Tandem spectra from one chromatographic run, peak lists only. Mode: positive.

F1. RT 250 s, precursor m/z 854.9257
345.1608 91
373.1562 91
375.1718 100
393.1822 75
403.1663 96
472.2251 90
502.2353 73
543.2621 91
573.2729 79
828.4108 78

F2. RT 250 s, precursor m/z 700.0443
120.0808 100
217.1339 32
227.1031 26
245.1285 15
267.1498 74
268.1543 16
295.1449 58
326.1722 16
394.2138 15
694.8777 20

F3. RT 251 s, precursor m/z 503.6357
86.0968 9
119.0493 6
136.0757 100
137.0790 10
193.0976 16
221.0924 7
249.1604 14
258.1093 4
277.1552 4
334.1774 6

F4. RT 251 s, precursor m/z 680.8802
70.0659 5
110.0713 7
189.0874 8
217.0827 18
229.1553 100
230.1587 15
251.1507 6
316.1515 5
559.2379 6
672.3229 6

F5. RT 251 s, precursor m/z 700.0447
120.0808 100
169.0972 12
217.1342 27
227.1030 28
245.1282 13
267.1501 72
295.1452 50
326.1722 17
394.2145 13
694.8767 13

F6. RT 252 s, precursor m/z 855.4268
120.0802 43
267.1493 55
295.1444 100
296.1523 22
345.1598 21
394.2129 50
395.2247 23
407.1943 35
655.3683 29
818.9084 22

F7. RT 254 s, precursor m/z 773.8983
120.0807 46
217.1341 20
227.1030 23
267.1497 74
295.1450 100
296.1479 23
326.1723 25
345.1606 20
394.2137 45
676.3703 19

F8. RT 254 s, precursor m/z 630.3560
70.0659 7
110.0714 14
187.1080 33
215.1033 12
229.1552 100
230.1579 15
251.1514 9
344.1458 7
458.1890 12
571.2734 9

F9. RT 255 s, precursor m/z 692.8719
120.0808 83
227.1031 27
267.1499 100
268.1534 22
295.1450 99
296.1481 22
326.1722 28
394.2141 32
676.3698 49
677.3728 20

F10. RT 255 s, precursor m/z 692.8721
120.0809 84
227.1034 27
267.1501 100
268.1538 21
295.1452 97
296.1484 21
326.1725 28
394.2143 30
676.3701 48
677.3732 20

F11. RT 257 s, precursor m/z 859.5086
169.1338 46
197.1293 33
230.1143 48
258.1093 57
615.8750 31
730.9568 47
731.4580 41
850.5027 42
851.0044 43
859.5084 100

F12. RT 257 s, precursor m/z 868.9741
229.1555 100
230.1586 13
295.1663 13
439.2934 12
826.9520 16
827.4545 16
841.9579 22
842.4597 21
859.9672 11
860.4713 11

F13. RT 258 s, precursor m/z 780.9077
218.1503 77
295.1449 100
345.1610 97
373.1565 79
375.1716 87
393.1827 81
690.3858 78
739.3874 90
753.8908 83
754.3915 91

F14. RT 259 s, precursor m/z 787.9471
187.1446 68
188.1477 8
215.1397 28
229.1552 100
230.1583 14
316.1877 5
431.2156 9
439.2935 5
607.3223 5
787.9464 8

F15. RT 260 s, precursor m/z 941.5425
136.0759 40
181.0975 25
292.1303 70
421.1739 56
441.3094 24
730.3804 19
730.9565 22
825.9581 19
826.4597 17
941.5421 100

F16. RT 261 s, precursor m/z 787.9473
110.0713 5
187.1445 68
188.1474 8
215.1397 27
229.1553 100
230.1583 14
316.1877 5
431.2153 8
607.3223 5
787.9470 6

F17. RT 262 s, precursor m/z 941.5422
136.0759 51
181.0974 34
292.1303 89
421.1740 72
441.3092 30
730.3808 22
730.9571 24
731.4572 18
825.9581 22
941.5422 100

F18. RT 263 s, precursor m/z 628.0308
86.0968 32
110.0705 21
136.0757 100
181.0976 52
183.1500 49
197.1277 22
211.1460 31
292.1305 53
342.2402 28
593.3063 26

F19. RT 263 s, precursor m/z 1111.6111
334.1775 30
371.1948 18
469.2475 18
497.2423 18
610.3262 14
739.3711 16
867.4307 26
980.5148 30
981.5163 16
1111.6118 100

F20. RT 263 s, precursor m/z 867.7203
110.0719 20
120.0809 34
223.1564 79
251.1513 100
323.1721 33
392.1953 50
395.2319 18
410.2057 28
640.3696 53
641.3716 19

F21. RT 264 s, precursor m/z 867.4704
110.0711 22
120.0809 37
223.1562 84
251.1512 100
323.1722 37
392.1943 54
395.2309 19
410.2056 31
640.3697 55
641.3712 21

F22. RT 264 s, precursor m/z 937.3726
173.1292 48
187.1449 56
197.1288 43
201.1242 100
296.1982 55
300.1930 90
537.3073 38
828.4685 78
828.9702 94
829.4703 64

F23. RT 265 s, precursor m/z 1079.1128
120.0818 56
357.1844 49
385.1775 50
395.2303 49
428.2152 73
441.3089 61
635.8542 55
642.2797 66
1051.5953 100
1052.0872 75

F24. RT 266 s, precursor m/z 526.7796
120.0808 100
166.0863 29
169.0970 13
199.1088 25
217.1334 45
219.1483 35
227.1021 42
245.1287 37
247.1451 25
326.1730 13

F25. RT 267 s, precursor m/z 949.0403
136.0756 39
197.1280 43
229.1563 45
279.1358 73
307.1300 100
436.1718 46
441.3096 42
635.8568 72
636.3594 45
949.0397 76

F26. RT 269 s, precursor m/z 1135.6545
307.2031 76
335.1982 85
441.3086 79
601.3387 86
640.3698 51
725.3568 53
755.3657 84
1108.1355 86
1108.6364 100
1109.1406 72

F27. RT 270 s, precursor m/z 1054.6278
136.0759 20
199.1813 14
227.1761 26
292.1304 28
421.1743 25
441.3095 21
518.3007 18
647.3436 50
648.3466 17
1054.6278 100

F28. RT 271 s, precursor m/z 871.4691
120.0806 83
187.1452 52
223.1559 70
226.1194 40
251.1506 100
278.1527 32
392.1939 31
395.2312 37
407.1943 39
655.3682 31

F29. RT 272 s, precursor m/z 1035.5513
120.0810 23
323.1725 39
392.1948 58
395.2301 21
410.2053 33
491.2631 31
526.2725 19
640.3701 100
641.3726 34
673.3392 18

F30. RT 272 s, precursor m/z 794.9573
110.0715 4
183.1500 4
187.1448 51
188.1465 5
215.1392 21
243.1710 100
244.1743 14
316.1888 4
431.2170 6
494.2382 4

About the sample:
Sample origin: Mus musculus
MS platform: impact
Study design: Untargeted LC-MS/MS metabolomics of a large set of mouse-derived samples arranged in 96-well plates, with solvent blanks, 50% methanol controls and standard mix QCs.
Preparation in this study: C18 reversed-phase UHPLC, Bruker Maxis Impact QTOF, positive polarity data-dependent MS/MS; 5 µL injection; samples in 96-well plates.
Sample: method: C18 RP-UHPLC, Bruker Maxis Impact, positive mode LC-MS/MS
